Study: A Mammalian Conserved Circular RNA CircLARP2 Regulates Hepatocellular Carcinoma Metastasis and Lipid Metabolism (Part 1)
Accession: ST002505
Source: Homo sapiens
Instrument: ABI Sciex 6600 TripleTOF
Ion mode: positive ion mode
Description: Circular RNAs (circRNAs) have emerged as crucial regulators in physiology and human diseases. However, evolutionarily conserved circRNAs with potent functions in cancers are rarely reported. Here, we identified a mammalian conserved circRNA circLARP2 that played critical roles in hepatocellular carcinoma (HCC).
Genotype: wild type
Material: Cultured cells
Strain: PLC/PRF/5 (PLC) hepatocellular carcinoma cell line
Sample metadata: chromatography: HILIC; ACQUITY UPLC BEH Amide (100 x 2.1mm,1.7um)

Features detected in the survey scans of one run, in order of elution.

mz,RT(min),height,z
1483.9328,11.05,4.6e6,-
1531.1834,11.06,1.3e7,1
829.6758,11.06,1.2e7,1
1440.8896,11.06,7.3e6,1
766.5704,11.09,2.6e7,1
1556.1959,11.09,1.6e7,1
504.3437,11.10,6.5e6,-
1582.2074,11.10,4.9e6,1
282.2784,11.10,4.1e6,-
480.3433,11.10,3.0e6,-
537.5347,11.12,1.3e7,1
1538.1847,11.13,1.6e7,1
1564.1991,11.13,8.2e6,1
1263.8282,11.13,8.0e6,1
1569.2079,11.13,4.8e6,1
1586.2072,11.13,4.1e6,1
645.5813,11.13,3.3e6,-
706.5375,11.13,3.0e6,-
1544.1990,11.14,2.9e7,1
540.5341,11.14,2.7e7,1
1548.1983,11.14,1.1e7,1
522.5234,11.14,7.3e6,-
1595.2190,11.14,5.0e6,-
508.2816,11.14,4.6e6,-
1594.2178,11.14,2.5e6,-
849.6540,11.15,1.7e7,1
803.6228,11.15,1.6e7,-
1550.1532,11.15,7.0e6,1
1574.2063,11.15,7.0e6,1
804.5760,11.15,4.4e6,-
803.6628,11.15,3.6e6,-
791.5711,11.16,3.2e6,-
1546.2156,11.17,2.4e7,1
1440.1690,11.17,1.3e7,1
392.2915,11.17,1.2e7,-
1552.1065,11.17,8.5e6,1
1496.1386,11.17,7.1e6,1
832.6206,11.17,6.2e6,-
1559.2094,11.17,5.9e6,1
294.3148,11.17,4.7e6,-
